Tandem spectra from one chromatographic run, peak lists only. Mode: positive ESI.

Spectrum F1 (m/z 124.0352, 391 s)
mz <- c(78.0723, 80.0483, 113.9640)
intensity <- c(606, 999, 856)

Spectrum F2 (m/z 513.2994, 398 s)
mz <- c(86.0972, 104.1062, 105.1111, 146.9820, 180.9527, 184.0747, 198.9688, 216.9776, 228.9803, 311.2562, 329.2069, 334.9591, 447.1864, 457.2340, 458.2362, 476.3157, 477.3174, 513.3027)
intensity <- c(128, 718, 46, 128, 41, 72, 56, 60, 45, 161, 45, 48, 142, 779, 128, 166, 50, 999)

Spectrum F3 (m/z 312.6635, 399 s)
mz <- c(88.0736, 118.9199, 124.9954, 126.0016, 152.8951, 158.0255, 183.9232, 184.0771, 228.9912, 240.0468, 258.1388, 267.1458, 269.0237, 276.1465, 296.1596, 296.2965, 297.0700, 312.6663)
intensity <- c(80, 92, 130, 86, 99, 99, 83, 175, 108, 92, 102, 127, 89, 999, 83, 261, 83, 309)

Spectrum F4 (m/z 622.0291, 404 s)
mz <- c(242.9267, 245.9391, 270.9968, 337.2709, 349.9633, 361.2705, 364.0589, 371.9686, 385.7392, 484.7013, 496.0101, 527.5544, 539.9891, 550.6224, 568.7605, 603.3002, 619.2889, 622.0294)
intensity <- c(30, 47, 29, 26, 33, 110, 30, 36, 30, 28, 44, 30, 28, 27, 28, 30, 50, 999)

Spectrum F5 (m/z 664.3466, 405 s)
mz <- c(104.1148, 122.0581, 140.0689, 163.1415, 188.0931, 203.1763, 206.1057, 220.0398, 243.1026, 294.0677, 361.2734, 562.2885, 580.2974, 628.3118, 629.5930, 631.0842, 646.3490, 664.3438)
intensity <- c(170, 230, 194, 158, 490, 186, 230, 263, 174, 198, 999, 206, 348, 154, 170, 154, 336, 975)

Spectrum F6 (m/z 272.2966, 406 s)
mz <- c(109.0993, 154.9409, 156.1443, 167.0383, 179.9764, 188.9054, 190.9638, 202.0893, 211.0954, 217.1003, 221.0382, 228.9641, 228.9872, 230.2458, 233.0746, 254.9665, 260.0714, 272.2962)
intensity <- c(59, 75, 46, 38, 38, 41, 84, 57, 68, 41, 66, 41, 52, 54, 34, 48, 84, 999)

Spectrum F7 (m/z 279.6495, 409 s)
mz <- c(104.1077, 118.9203, 127.1239, 136.9284, 184.0308, 184.0727, 184.9509, 190.0634, 190.8618, 201.0098, 218.0991, 219.0602, 235.1011, 240.0775, 240.1030, 257.0145, 260.8316, 261.1872)
intensity <- c(379, 263, 263, 494, 252, 421, 252, 379, 284, 242, 252, 242, 368, 557, 999, 326, 252, 431)

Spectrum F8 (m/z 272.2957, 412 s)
mz <- c(85.0987, 149.1366, 154.9408, 172.9458, 185.9830, 190.9641, 192.9573, 194.9527, 199.0627, 213.9908, 225.2186, 228.9828, 240.7872, 247.9938, 251.1279, 255.2842, 272.2950)
intensity <- c(80, 66, 72, 115, 63, 37, 52, 63, 63, 34, 63, 77, 103, 100, 57, 63, 999)

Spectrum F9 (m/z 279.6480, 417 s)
mz <- c(86.0954, 104.1056, 112.9923, 118.9217, 125.0019, 131.0053, 136.9304, 149.0123, 154.9384, 167.0461, 172.9549, 180.9623, 184.0728, 198.9681, 210.9640, 216.9769, 228.9837, 240.1022)
intensity <- c(261, 668, 378, 127, 235, 166, 184, 132, 197, 228, 140, 168, 999, 259, 199, 163, 202, 135)

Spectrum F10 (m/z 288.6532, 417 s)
mz <- c(104.1092, 129.0481, 133.1034, 135.0010, 143.0582, 167.0546, 178.1865, 179.1443, 184.0731, 214.9384, 240.1028, 242.9543, 245.9530, 246.9868, 251.9727, 256.0081, 270.9650, 271.1358)
intensity <- c(228, 143, 162, 157, 133, 171, 195, 138, 999, 147, 404, 185, 233, 214, 152, 233, 271, 138)

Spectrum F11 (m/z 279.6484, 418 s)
mz <- c(86.0992, 95.0861, 104.1081, 109.0933, 118.9216, 124.9952, 167.0436, 167.9637, 172.9497, 184.0422, 184.0741, 184.1034, 198.9610, 236.9811, 240.1030, 246.9908, 252.2812, 271.1443)
intensity <- c(260, 236, 640, 134, 306, 179, 176, 172, 236, 176, 999, 116, 225, 106, 299, 172, 109, 158)

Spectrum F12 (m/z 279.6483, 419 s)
mz <- c(83.0848, 85.0672, 95.0854, 104.1071, 136.9291, 175.1212, 176.0524, 178.0524, 184.0502, 184.0757, 198.9662, 200.9842, 208.0057, 240.0905, 258.0390, 262.0258, 262.9437, 275.9734)
intensity <- c(999, 473, 438, 438, 859, 561, 473, 614, 561, 421, 386, 421, 719, 438, 648, 526, 473, 403)

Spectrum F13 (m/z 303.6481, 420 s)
mz <- c(104.1085, 112.9921, 119.0838, 125.0059, 154.9445, 157.1052, 165.0331, 184.0798, 192.9565, 201.0007, 216.9755, 240.1004, 243.9555, 255.9304, 267.1180, 267.1465, 269.1072, 286.1106)
intensity <- c(442, 606, 524, 622, 410, 573, 459, 999, 410, 557, 737, 377, 573, 442, 622, 426, 410, 475)

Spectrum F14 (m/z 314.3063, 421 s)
mz <- c(83.0836, 91.0680, 95.0883, 136.9354, 137.1337, 149.0600, 165.0043, 174.9656, 221.9958, 239.9798, 242.9418, 246.9627, 257.0746, 277.1593, 295.2434, 296.2928, 297.3061, 314.3031)
intensity <- c(126, 102, 269, 139, 102, 167, 126, 135, 122, 114, 106, 110, 114, 102, 155, 999, 347, 958)

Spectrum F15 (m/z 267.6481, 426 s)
mz <- c(88.0386, 89.0430, 95.0879, 104.1078, 123.0465, 124.9995, 136.9301, 180.9347, 184.0720, 195.0247, 208.0075, 210.9697, 228.9777, 233.1795, 240.0985, 246.9987, 258.0520, 265.8843)
intensity <- c(319, 155, 155, 164, 131, 347, 178, 136, 999, 211, 122, 174, 160, 141, 863, 338, 155, 174)

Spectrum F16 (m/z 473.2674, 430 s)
mz <- c(136.9318, 154.9437, 195.0041, 228.9766, 252.9162, 270.9290, 308.9438, 313.2711, 364.9691, 433.2340, 434.2384, 442.7372, 449.1999, 450.2036, 451.7464, 452.2520, 467.2130, 473.2685)
intensity <- c(93, 81, 134, 152, 106, 90, 226, 371, 108, 999, 139, 221, 422, 139, 368, 130, 199, 739)

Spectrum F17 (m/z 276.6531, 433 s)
mz <- c(81.0660, 86.0971, 124.9963, 135.9314, 148.0409, 149.0121, 154.9371, 167.1077, 172.9244, 190.9666, 196.9376, 210.9709, 216.9827, 240.1048, 246.9878, 252.9565, 260.1564, 269.9791)
intensity <- c(571, 571, 530, 530, 673, 938, 530, 510, 714, 693, 571, 999, 632, 530, 571, 673, 591, 938)

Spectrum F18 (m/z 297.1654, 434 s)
mz <- c(116.0741, 150.0407, 167.1172, 174.0329, 184.0748, 214.9384, 216.9877, 237.9849, 240.0863, 240.1039, 240.2281, 256.0096, 264.1479, 277.1568, 282.0182, 286.1604, 294.1447, 295.1718)
intensity <- c(305, 370, 361, 324, 971, 398, 370, 361, 389, 481, 324, 943, 342, 999, 444, 527, 546, 407)

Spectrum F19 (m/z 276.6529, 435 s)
mz <- c(99.1177, 104.1069, 136.9334, 137.1280, 149.0151, 158.0376, 172.9529, 180.9536, 184.0743, 198.9648, 214.9377, 216.9840, 222.1237, 228.9821, 253.0487, 256.0024, 258.0370, 268.1418)
intensity <- c(337, 999, 545, 571, 428, 402, 973, 441, 999, 454, 506, 779, 350, 376, 415, 467, 467, 441)

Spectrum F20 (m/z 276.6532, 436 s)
mz <- c(86.0947, 109.0955, 118.9196, 136.9287, 137.0007, 141.1598, 167.0173, 167.0410, 181.9604, 184.0732, 195.1319, 199.9430, 216.9844, 256.0090, 257.0017, 259.1542, 267.3260, 274.0287)
intensity <- c(690, 595, 595, 595, 999, 571, 690, 785, 595, 833, 571, 642, 738, 714, 571, 571, 547, 785)

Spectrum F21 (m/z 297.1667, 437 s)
mz <- c(81.0661, 139.1439, 175.0239, 180.9589, 214.9405, 226.9254, 228.9859, 240.1026, 252.9624, 257.0097, 263.1198, 267.8888, 274.0106, 275.1287, 277.1568, 286.1644, 293.1399, 294.1507)
intensity <- c(459, 336, 438, 489, 662, 347, 347, 805, 336, 377, 438, 428, 999, 418, 336, 795, 398, 489)

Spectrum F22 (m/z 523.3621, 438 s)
mz <- c(124.9995, 184.0742, 185.0778, 339.2895, 523.3599)
intensity <- c(57, 999, 62, 69, 155)

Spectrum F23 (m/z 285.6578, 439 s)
mz <- c(86.0972, 118.9187, 135.1150, 149.0223, 160.9893, 172.9559, 180.9526, 184.0768, 218.8564, 229.0478, 240.1031, 253.0191, 254.1134, 262.9105, 268.1478, 268.3039, 276.8557, 277.0942)
intensity <- c(874, 500, 524, 899, 649, 724, 599, 899, 774, 874, 799, 575, 999, 824, 799, 500, 649, 624)

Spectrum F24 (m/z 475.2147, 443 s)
mz <- c(135.1171, 136.9304, 149.1346, 155.0079, 172.9516, 173.0255, 216.0648, 228.9797, 246.9883, 247.2396, 265.2555, 308.2974, 339.2127, 339.2878, 462.2934, 473.3460, 475.2162)
intensity <- c(37, 61, 39, 39, 41, 40, 59, 51, 32, 41, 63, 232, 33, 999, 45, 42, 167)

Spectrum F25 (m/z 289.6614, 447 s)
mz <- c(83.0820, 104.1043, 114.9870, 127.1098, 135.1186, 172.9509, 181.0260, 184.0702, 184.9855, 216.9438, 240.0984, 241.0955, 252.9678, 254.9961, 258.0081, 265.2502, 270.9658, 281.1466)
intensity <- c(484, 593, 437, 484, 874, 593, 421, 999, 500, 500, 968, 468, 500, 531, 437, 702, 905, 702)

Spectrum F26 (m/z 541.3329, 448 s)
mz <- c(86.0953, 104.1070, 146.9805, 180.9568, 181.0278, 184.0746, 228.9800, 339.2198, 339.2903, 340.2937, 475.2188, 485.2636, 486.2675, 504.2739, 504.3448, 505.3494, 511.7982, 541.3295)
intensity <- c(72, 999, 109, 51, 33, 156, 57, 70, 150, 55, 56, 846, 191, 60, 89, 58, 51, 970)

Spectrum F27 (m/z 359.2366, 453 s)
mz <- c(76.0405, 109.0664, 130.0484, 170.0625, 198.2172, 239.1808, 253.2298, 256.2114, 258.2314, 276.0288, 281.1581, 315.2489, 325.0076, 336.9248, 340.6835, 342.2536, 357.2663, 359.2373)
intensity <- c(81, 81, 266, 84, 148, 116, 142, 608, 113, 84, 87, 148, 84, 87, 98, 214, 139, 999)

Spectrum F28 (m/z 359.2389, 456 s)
mz <- c(84.0472, 87.0277, 95.0848, 101.0406, 162.0249, 196.2079, 198.1696, 198.2246, 210.2222, 239.1861, 256.2136, 257.2269, 264.0094, 281.0862, 286.9218, 341.6694, 342.2089, 359.2347)
intensity <- c(55, 59, 62, 50, 134, 53, 55, 212, 69, 117, 505, 115, 69, 76, 60, 207, 157, 999)

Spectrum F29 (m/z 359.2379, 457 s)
mz <- c(76.0296, 88.0208, 116.0515, 130.0551, 130.1561, 162.0262, 198.2192, 210.2204, 213.1658, 216.9708, 248.9658, 256.2197, 330.0893, 338.1241, 342.0291, 342.2042, 357.2501, 359.2372)
intensity <- c(68, 64, 78, 104, 59, 132, 247, 61, 92, 61, 73, 240, 68, 75, 90, 97, 85, 999)

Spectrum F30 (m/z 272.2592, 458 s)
mz <- c(90.0551, 90.9775, 117.9553, 136.9283, 141.9904, 154.9417, 172.9557, 187.0439, 188.9420, 193.9650, 202.9990, 230.9995, 243.1198, 244.2597, 252.1346, 254.1047, 261.1272, 272.2609)
intensity <- c(53, 40, 46, 114, 60, 49, 72, 42, 47, 60, 46, 39, 60, 186, 40, 61, 42, 999)

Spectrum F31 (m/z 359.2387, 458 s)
mz <- c(97.0885, 116.0197, 195.0096, 198.2209, 209.0123, 221.0009, 222.2305, 256.1690, 256.2105, 302.9532, 314.1154, 326.1423, 329.9866, 337.9818, 339.2536, 342.2102, 357.2004, 359.2355)
intensity <- c(156, 100, 96, 104, 116, 116, 124, 88, 448, 116, 132, 136, 112, 88, 140, 240, 104, 999)

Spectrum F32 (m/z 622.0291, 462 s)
mz <- c(184.0755, 209.0307, 215.0253, 228.9618, 245.9373, 252.9363, 288.9327, 354.9590, 393.9677, 413.9686, 436.1207, 443.9154, 450.2990, 475.9941, 540.0059, 594.7140, 620.3686, 622.0256)
intensity <- c(60, 37, 44, 40, 63, 42, 51, 44, 60, 55, 47, 38, 42, 52, 120, 43, 63, 999)

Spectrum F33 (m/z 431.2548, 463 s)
mz <- c(149.1335, 271.0541, 295.9460, 311.1918, 317.1811, 384.1309, 385.0945, 391.1737, 392.1538, 392.2622, 395.2388, 395.2759, 396.2588, 397.2883, 410.2588, 429.1647, 429.2832, 431.2490)
intensity <- c(92, 89, 97, 92, 89, 92, 92, 80, 97, 100, 139, 999, 89, 80, 83, 83, 94, 846)

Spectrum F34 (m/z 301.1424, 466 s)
mz <- c(87.0420, 104.1042, 160.0270, 195.0175, 202.0197, 213.0428, 216.9794, 237.8781, 254.2440, 257.0570, 273.0219, 282.2457, 283.2424, 285.1874, 291.2740, 299.2111, 299.2334, 301.1389)
intensity <- c(99, 99, 120, 87, 91, 99, 87, 103, 227, 120, 157, 450, 111, 103, 111, 140, 103, 999)

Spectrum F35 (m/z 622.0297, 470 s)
mz <- c(184.0741, 203.9743, 245.9370, 265.9673, 269.9343, 332.9401, 341.2965, 413.9792, 415.9680, 431.8088, 490.2539, 492.2774, 496.2754, 530.7597, 558.0106, 619.3805, 619.4384, 622.0237)
intensity <- c(149, 40, 65, 39, 53, 39, 56, 39, 63, 43, 40, 43, 43, 57, 40, 50, 44, 999)

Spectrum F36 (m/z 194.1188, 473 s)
mz <- c(135.0481, 158.0144, 161.9342, 170.9476, 181.9988, 184.0166, 184.9887, 194.1188)
intensity <- c(271, 127, 107, 88, 131, 151, 100, 999)

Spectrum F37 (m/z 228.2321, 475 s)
mz <- c(88.0748, 106.0409, 116.9868, 119.9761, 163.9283, 181.0701, 181.9745, 182.9509, 186.9859, 208.1171, 228.2353)
intensity <- c(74, 83, 49, 74, 55, 92, 105, 80, 89, 102, 999)

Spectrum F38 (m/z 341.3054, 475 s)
mz <- c(95.0843, 109.1056, 121.0985, 153.1615, 154.9431, 155.1756, 163.0594, 184.0707, 264.2655, 270.9347, 282.8508, 285.2714, 298.2568, 301.1525, 322.2360, 329.2002, 339.2899, 341.3087)
intensity <- c(124, 107, 190, 83, 103, 87, 116, 190, 210, 87, 87, 169, 128, 83, 95, 91, 124, 999)

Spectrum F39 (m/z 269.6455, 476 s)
mz <- c(84.9626, 97.9665, 110.0889, 114.1290, 170.0994, 176.1436, 212.1477, 213.1315, 214.1572, 215.1661, 220.8843, 226.2503, 226.9774, 228.2342, 237.2864, 244.2669, 247.0629, 252.2132)
intensity <- c(604, 720, 581, 534, 743, 534, 581, 651, 534, 558, 604, 558, 651, 976, 999, 883, 651, 604)

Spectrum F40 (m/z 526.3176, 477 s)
mz <- c(125.0008, 184.0410, 184.0740, 185.0794, 285.2721, 341.3056, 342.3128, 354.3048, 524.3120, 524.3719)
intensity <- c(66, 59, 999, 42, 32, 403, 206, 35, 47, 517)

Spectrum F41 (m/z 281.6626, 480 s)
mz <- c(88.0386, 123.1176, 125.0031, 136.9288, 139.0297, 148.9485, 154.9445, 158.0416, 172.9496, 180.9590, 184.0719, 190.9651, 210.9689, 228.9790, 240.1046, 246.9845, 268.1670, 268.8308)
intensity <- c(999, 117, 133, 451, 121, 129, 274, 129, 266, 141, 544, 463, 201, 137, 306, 157, 133, 121)

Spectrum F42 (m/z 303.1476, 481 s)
mz <- c(88.0388, 106.0525, 118.9232, 136.9309, 154.9432, 172.9494, 184.0769, 190.9660, 210.9718, 228.9793, 240.1036, 246.9846, 279.1530, 288.1552, 290.8809, 291.1716, 292.1435, 299.6704)
intensity <- c(993, 180, 175, 824, 999, 404, 155, 404, 409, 604, 146, 246, 163, 280, 143, 472, 447, 200)

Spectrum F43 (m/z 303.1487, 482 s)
mz <- c(88.0391, 136.9327, 154.9407, 158.8513, 172.9519, 176.9651, 190.9626, 210.9684, 228.9799, 246.9938, 271.3416, 272.0177, 279.1544, 282.1634, 288.1595, 292.1515, 299.1686, 301.1335)
intensity <- c(674, 760, 781, 161, 999, 161, 710, 642, 806, 439, 193, 171, 453, 185, 378, 321, 228, 185)

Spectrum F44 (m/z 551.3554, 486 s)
mz <- c(140.0709, 156.0760, 208.0008, 287.1477, 341.3040, 425.2185, 443.2505, 461.2697, 462.2695, 465.2444, 527.9940, 548.2043, 548.2544, 548.2997, 548.3808, 548.4089, 549.3009, 551.3561)
intensity <- c(14, 13, 16, 20, 13, 16, 13, 66, 21, 23, 17, 13, 20, 125, 13, 14, 35, 999)

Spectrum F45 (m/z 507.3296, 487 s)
mz <- c(81.0712, 252.9325, 341.2942, 367.3203, 368.3279, 369.3322, 380.7759, 403.2285, 418.6700, 421.1809, 422.2218, 443.2542, 461.2591, 462.2648, 475.9548, 504.3083, 505.3105, 507.3291)
intensity <- c(8, 7, 12, 110, 18, 10, 8, 8, 8, 7, 11, 9, 33, 23, 7, 48, 44, 999)

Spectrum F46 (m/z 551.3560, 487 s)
mz <- c(120.9626, 156.0756, 187.1042, 199.0969, 208.0018, 259.0768, 341.3078, 342.3074, 367.3206, 376.9412, 425.2121, 461.2625, 462.2768, 465.2463, 531.3881, 548.2980, 549.3047, 551.3547)
intensity <- c(13, 13, 26, 16, 21, 11, 36, 19, 29, 11, 16, 63, 17, 39, 14, 105, 44, 999)

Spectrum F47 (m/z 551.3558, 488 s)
mz <- c(120.9671, 125.0023, 184.0719, 208.0001, 341.3053, 342.3059, 355.7603, 383.9368, 390.2656, 454.1265, 461.2706, 489.2703, 511.2791, 531.4016, 548.2954, 548.3602, 549.3076, 551.3577)
intensity <- c(18, 23, 43, 33, 40, 22, 18, 20, 18, 18, 62, 18, 22, 20, 152, 81, 84, 999)

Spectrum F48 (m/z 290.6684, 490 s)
mz <- c(104.1102, 114.1359, 118.9224, 135.0002, 151.0778, 158.0386, 160.1222, 161.0547, 166.9453, 180.9423, 184.0727, 205.9785, 210.9665, 237.9252, 258.0003, 276.0170, 282.2527, 284.1498)
intensity <- c(896, 794, 615, 640, 538, 768, 487, 768, 487, 666, 666, 589, 999, 589, 589, 948, 666, 794)

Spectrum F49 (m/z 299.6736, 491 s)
mz <- c(79.0525, 104.0685, 119.9297, 131.0021, 136.9294, 147.0453, 163.0148, 184.0756, 198.9762, 214.0966, 246.9908, 258.1000, 259.0120, 284.9509, 290.2077, 290.8650, 291.1741, 299.6750)
intensity <- c(117, 110, 117, 95, 136, 106, 189, 314, 216, 98, 163, 98, 106, 106, 121, 140, 866, 999)

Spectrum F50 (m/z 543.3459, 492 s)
mz <- c(86.0962, 104.1062, 124.9989, 146.9820, 162.9475, 184.0707, 210.9689, 341.1792, 341.3082, 371.2165, 477.2288, 487.2805, 488.2821, 495.2415, 506.3130, 506.3633, 524.3733, 543.3453)
intensity <- c(45, 639, 61, 124, 57, 52, 61, 61, 138, 54, 90, 999, 216, 63, 49, 81, 65, 993)

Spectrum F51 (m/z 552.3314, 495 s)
mz <- c(88.0352, 106.0472, 125.0011, 173.0181, 174.0369, 184.0726, 319.0301, 327.0679, 367.3228, 368.3240, 380.3146, 384.7592, 399.2654, 447.2902, 534.3212, 535.7114, 537.0121, 550.3889)
intensity <- c(121, 123, 85, 88, 96, 755, 79, 79, 999, 382, 96, 88, 88, 194, 311, 75, 90, 469)

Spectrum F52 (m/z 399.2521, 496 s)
mz <- c(79.0565, 87.0956, 135.0794, 154.9928, 184.0779, 199.9629, 223.0963, 253.1013, 255.1575, 265.2578, 298.3084, 379.2658, 379.7654, 380.2760, 388.2623, 389.2578, 397.2585, 399.2539)
intensity <- c(110, 127, 192, 127, 302, 103, 117, 124, 117, 103, 175, 141, 124, 151, 117, 268, 120, 999)

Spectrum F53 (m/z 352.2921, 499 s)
mz <- c(81.0671, 125.0001, 136.0885, 161.1226, 164.9997, 184.0366, 184.0743, 200.0004, 243.2172, 253.2601, 256.2654, 262.2216, 264.2721, 265.2675, 273.1319, 298.6913, 343.2864, 343.7852)
intensity <- c(75, 65, 55, 55, 50, 68, 999, 57, 78, 78, 115, 66, 545, 75, 66, 52, 174, 109)

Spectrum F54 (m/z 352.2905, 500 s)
mz <- c(82.0687, 86.0980, 95.0879, 125.0009, 173.0136, 184.0744, 185.0806, 224.1734, 261.2215, 264.2699, 265.2697, 266.2727, 281.0998, 300.1336, 311.1906, 322.1718, 343.2886, 343.7888)
intensity <- c(84, 148, 93, 155, 93, 999, 98, 187, 472, 509, 143, 138, 81, 91, 91, 111, 175, 113)

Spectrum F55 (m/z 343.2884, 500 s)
mz <- c(82.0738, 95.0842, 97.0991, 149.0326, 163.0771, 184.0713, 205.1251, 215.0273, 240.0977, 240.2609, 264.2673, 283.2639, 304.1811, 311.2572, 312.9955, 335.2624, 341.2582, 343.2904)
intensity <- c(205, 217, 205, 193, 175, 999, 211, 150, 150, 500, 626, 349, 247, 229, 150, 162, 180, 156)

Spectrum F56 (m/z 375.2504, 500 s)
mz <- c(141.9969, 184.0739, 195.1020, 206.0226, 211.0635, 231.0141, 251.0842, 263.0370, 266.1489, 298.9715, 311.1947, 336.1054, 344.2447, 352.1124, 356.2130, 358.6590, 372.7670, 375.2468)
intensity <- c(88, 70, 100, 70, 79, 85, 121, 70, 88, 88, 82, 82, 73, 97, 76, 76, 82, 999)

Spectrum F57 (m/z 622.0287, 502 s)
mz <- c(184.0690, 266.9261, 311.1847, 351.2625, 373.9836, 393.9736, 494.1936, 494.5522, 535.0915, 539.9999, 549.3611, 558.0099, 562.3477, 563.3124, 573.8236, 616.2014, 619.4323, 622.0289)
intensity <- c(121, 43, 43, 46, 50, 62, 53, 43, 43, 46, 43, 63, 46, 45, 45, 63, 57, 999)

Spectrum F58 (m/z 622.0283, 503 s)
mz <- c(135.1189, 166.9883, 184.0747, 288.9151, 289.9446, 292.1475, 331.9622, 394.0134, 444.2240, 475.4994, 477.9870, 521.2663, 528.1190, 539.9938, 581.2945, 602.8763, 620.4293, 622.0285)
intensity <- c(40, 36, 87, 36, 70, 42, 62, 36, 42, 37, 58, 43, 37, 123, 39, 51, 47, 999)

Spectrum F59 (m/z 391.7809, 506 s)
mz <- c(104.1089, 180.9641, 198.9712, 216.9757, 264.2683, 349.0416, 362.2591, 363.0266, 371.2288, 371.2693, 371.7546, 373.7587, 374.7301, 380.1841, 380.2713, 380.7756, 381.2702, 383.7713)
intensity <- c(118, 124, 189, 163, 210, 118, 207, 100, 118, 721, 168, 98, 124, 98, 999, 165, 160, 115)

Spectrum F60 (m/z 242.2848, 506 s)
mz <- c(85.0993, 139.0249, 142.9717, 149.0155, 179.9943, 188.9160, 196.1107, 201.1489, 242.2864)
intensity <- c(60, 65, 70, 102, 55, 40, 104, 37, 999)

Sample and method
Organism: Mus musculus
Instrument: maXis
Sample: treatment: poly I:C, Streptococcus; material: fetal intestine
Title: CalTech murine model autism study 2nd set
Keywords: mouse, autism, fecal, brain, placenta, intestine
